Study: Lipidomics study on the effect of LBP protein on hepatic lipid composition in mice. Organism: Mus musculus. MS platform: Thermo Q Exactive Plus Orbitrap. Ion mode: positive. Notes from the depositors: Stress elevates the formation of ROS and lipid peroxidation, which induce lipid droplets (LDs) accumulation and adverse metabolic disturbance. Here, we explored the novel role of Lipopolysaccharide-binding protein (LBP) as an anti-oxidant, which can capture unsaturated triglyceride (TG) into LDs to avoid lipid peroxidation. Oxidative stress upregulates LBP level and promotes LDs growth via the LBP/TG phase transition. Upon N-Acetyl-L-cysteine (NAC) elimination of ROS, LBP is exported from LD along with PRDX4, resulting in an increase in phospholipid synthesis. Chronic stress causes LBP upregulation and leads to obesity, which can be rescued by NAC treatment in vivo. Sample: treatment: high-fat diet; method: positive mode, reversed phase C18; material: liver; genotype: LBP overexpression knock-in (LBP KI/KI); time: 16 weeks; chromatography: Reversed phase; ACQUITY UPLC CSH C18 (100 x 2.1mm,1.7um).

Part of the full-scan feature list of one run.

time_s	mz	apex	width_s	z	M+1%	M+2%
668	550.632	3.1e5	20	1	42	-
668	589.571	2.0e5	6	-	-	-
668	611.551	1.8e5	6	-	-	-
668	732.558	1.2e5	10	-	-	-
668	902.591	1.0e5	6	-	-	-
669	774.545	1.2e6	7	1	48	12
669	796.527	6.3e5	7	1	43	-
669	702.547	3.5e5	7	1	43	-
669	864.515	1.4e5	6	-	-	-
669	724.530	9.9e4	6	-	-	-
669	277.912	8.2e4	25	-	-	-
669	845.617	7.5e4	7	-	-	-
669	346.882	6.8e4	25	-	-	-
669	376.271	6.3e4	23	-	-	-
671	782.574	1.1e6	7	1	48	-
671	804.556	3.5e5	6	1	39	-
671	778.579	3.3e5	7	1	55	-
671	772.625	2.3e5	7	1	43	-
671	826.538	1.9e5	6	-	-	-
671	800.561	1.1e5	13	-	-	-
671	249.150	6.5e4	28	-	-	-
673	362.928	1.1e5	28	-	-	-
673	345.899	8.5e4	28	-	-	-
676	784.588	1.4e6	7	1	50	-
676	852.575	3.3e5	7	1	41	-
676	225.150	7.9e4	97	-	-	-
676	207.103	6.3e4	27	-	-	-
678	819.601	2.6e5	8	1	61	-
678	230.140	6.4e4	26	-	-	-
679	807.639	8.9e5	7	1	51	-
679	1470.911	5.8e5	7	1	84	40
679	1492.894	5.8e5	7	1	74	37
679	826.635	5.1e5	7	1	46	-
679	1487.939	1.9e5	6	-	-	-
679	617.517	1.9e5	6	-	-	-
679	769.434	1.9e5	6	-	-	-
679	307.228	8.5e4	295	-	-	-
680	681.489	1.4e6	8	1	46	-
680	589.483	1.1e6	7	1	48	-
680	1187.755	4.1e5	8	1	88	26
680	688.591	3.9e5	7	1	49	-
680	605.457	2.9e5	7	-	-	-
680	1231.720	1.8e5	10	1	81	-
680	704.563	1.6e5	6	-	-	-
680	643.534	1.4e5	7	-	-	-
680	230.176	8.2e4	97	-	-	-
680	208.134	7.3e4	100	-	-	-
680	312.263	6.9e4	28	-	-	-
680	388.308	6.1e4	22	-	-	-
682	811.104	9.1e5	6	-	-	-
682	1204.784	7.0e5	8	1	68	31
682	868.561	5.2e5	7	1	58	45
682	847.672	5.0e5	7	-	-	-
682	946.577	4.8e5	8	1	56	17
682	1209.739	4.2e5	8	1	79	32
682	895.580	3.9e5	7	1	33	-
682	846.673	3.8e5	6	-	-	-
682	799.606	3.8e5	4	1	56	-
682	872.573	3.3e5	7	1	69	-
682	849.613	3.2e5	8	1	49	-
682	599.506	3.1e5	8	-	-	-
682	584.528	2.9e5	7	-	-	-
682	730.578	2.7e5	7	-	-	-
682	754.580	2.5e5	6	-	-	-
682	832.656	2.4e5	4	-	-	-
682	413.787	2.4e5	6	2	58	-
682	796.113	2.4e5	6	-	-	-
682	888.545	2.3e5	8	1	82	-
682	202.647	2.2e5	7	-	-	-
682	956.532	2.1e5	7	1	50	-
682	908.573	2.0e5	7	-	-	-
682	1024.523	1.7e5	7	-	-	-
682	1015.576	1.6e5	6	-	-	-
682	960.498	1.6e5	7	-	-	-
682	936.549	1.4e5	5	-	-	-
682	202.653	1.3e5	7	-	-	-
682	343.156	1.3e5	33	-	-	-
682	894.565	1.3e5	6	-	-	-
682	292.228	9.9e4	109	-	-	-
682	845.613	9.9e4	11	-	-	-
682	780.556	9.1e4	7	-	-	-
682	488.361	9.1e4	96	-	-	-
682	211.098	9.1e4	71	-	-	-
682	331.286	8.7e4	46	-	-	-
682	446.350	8.0e4	35	-	-	-
682	339.218	7.7e4	18	-	-	-
682	323.187	7.4e4	97	-	-	-
682	247.170	6.4e4	32	-	-	-
682	222.150	6.2e4	267	-	-	-
682	373.312	6.1e4	94	-	-	-
682	326.234	6.0e4	18	-	-	-
682	259.119	5.9e4	29	-	-	-
683	686.576	4.9e5	7	1	55	-
683	728.562	3.0e5	7	1	56	-
683	864.651	2.4e5	8	1	62	-
683	930.554	2.3e5	8	-	-	-
683	940.562	2.0e5	10	1	85	-
683	1014.568	1.6e5	8	-	-	-
683	1008.549	1.4e5	7	-	-	-
683	294.216	1.1e5	34	-	-	-
683	1082.553	1.1e5	7	-	-	-
683	1253.700	1.0e5	10	-	-	-
683	253.254	9.9e4	37	-	-	-
683	546.439	9.4e4	43	-	-	-
683	530.408	8.8e4	274	-	-	-
683	360.276	7.5e4	96	-	-	-
683	500.397	7.0e4	94	-	-	-
683	387.328	6.3e4	34	-	-	-
685	860.618	1.2e6	5	1	48	-
685	691.531	8.8e5	7	1	52	-
685	818.569	4.5e5	7	-	-	-
685	820.587	4.4e5	5	1	54	-
685	707.504	2.5e5	7	-	-	-
685	301.543	2.1e5	11	-	-	-
685	928.606	1.6e5	7	-	-	-
685	840.552	1.5e5	5	-	-	-
685	297.171	9.2e4	129	-	-	-
685	296.260	8.8e4	76	-	-	-
685	265.005	7.0e4	96	-	-	-
685	383.281	6.8e4	61	-	-	-
685	283.176	6.7e4	10	-	-	-
685	486.381	6.4e4	10	-	-	-
686	833.655	5.5e5	8	1	49	-
686	767.584	9.7e4	26	-	-	-
686	300.218	7.3e4	61	-	-	-
687	876.805	5.6e5	6	1	52	-
687	770.573	2.3e5	7	1	51	-
687	881.760	1.2e5	10	-	-	-
687	792.555	1.1e5	6	-	-	-
687	980.284	6.8e4	61	-	-	-
689	466.500	1.8e5	7	-	-	-
690	807.639	6.4e5	7	1	48	-
690	418.882	7.2e4	92	-	-	-
691	875.626	1.2e5	7	-	-	-
691	213.150	6.8e4	60	-	-	-
693	246.244	6.9e4	28	-	-	-
693	251.238	6.7e4	15	-	-	-
693	476.309	5.9e4	93	-	-	-
694	683.487	1.1e6	5	1	36	-
694	288.923	8.1e5	67	-	-	-
694	1208.009	7.7e5	5	1	76	-
694	575.506	6.4e5	7	1	41	-
694	677.470	3.7e5	5	1	41	-
694	673.458	2.4e5	5	-	-	-
694	730.578	2.4e5	7	-	-	-
694	745.458	2.3e5	7	1	46	-
694	593.518	1.8e5	10	-	-	-
694	735.452	1.7e5	5	-	-	-
694	813.446	1.4e5	5	-	-	-
694	624.240	9.7e4	5	-	-	-
694	757.431	8.7e4	5	-	-	-
694	312.890	6.5e4	60	-	-	-
694	614.185	6.4e4	93	-	-	-
694	316.213	6.3e4	11	-	-	-
694	560.419	6.1e4	15	-	-	-
695	337.275	7.2e5	10	1	22	-
695	778.578	2.5e5	7	-	-	-
695	1230.797	1.1e5	8	-	-	-
695	793.599	9.2e4	8	-	-	-
695	244.156	7.1e4	44	-	-	-
695	207.102	6.3e4	14	-	-	-
695	302.307	6.0e4	48	-	-	-
697	836.618	8.5e5	8	1	48	-
697	1234.024	4.0e5	6	1	88	-
697	720.558	2.5e5	7	1	43	-
697	272.946	1.2e5	63	-	-	-
697	350.256	8.3e4	40	-	-	-
697	235.134	6.3e4	58	-	-	-
697	293.176	6.3e4	54	-	-	-
698	664.592	1.4e6	6	1	40	13
698	601.523	8.8e5	6	1	36	-
698	709.502	8.3e5	7	1	48	-
698	339.291	7.6e5	8	1	20	-
698	1260.041	7.0e5	4	1	90	-
698	619.534	6.1e5	6	1	52	-
698	588.536	5.3e5	7	1	36	-
698	566.554	3.8e5	6	-	-	-
698	703.486	3.0e5	6	1	43	-
698	699.474	2.5e5	7	1	51	36
698	548.543	1.9e5	6	-	-	-
698	771.474	1.8e5	6	-	-	-
698	904.605	1.8e5	7	1	52	-
698	298.275	8.2e4	110	-	-	-
698	358.260	8.1e4	96	-	-	-
698	228.197	7.5e4	99	-	-	-
698	1055.305	7.1e4	60	1	69	-
698	236.169	6.9e4	44	-	-	-
698	214.145	6.7e4	15	-	-	-
698	265.145	6.3e4	239	-	-	-
698	395.279	6.1e4	10	-	-	-
698	357.265	6.0e4	22	-	-	-
700	228.270	8.9e4	97	-	-	-
700	247.170	6.4e4	62	-	-	-
700	508.860	6.3e4	54	-	-	-
700	310.211	6.0e4	50	-	-	-
702	768.556	1.5e6	8	1	42	12
702	790.538	7.4e5	8	1	42	14
702	858.526	2.3e5	8	1	45	-
702	717.547	2.1e5	5	-	-	-
702	852.508	9.5e4	5	-	-	-
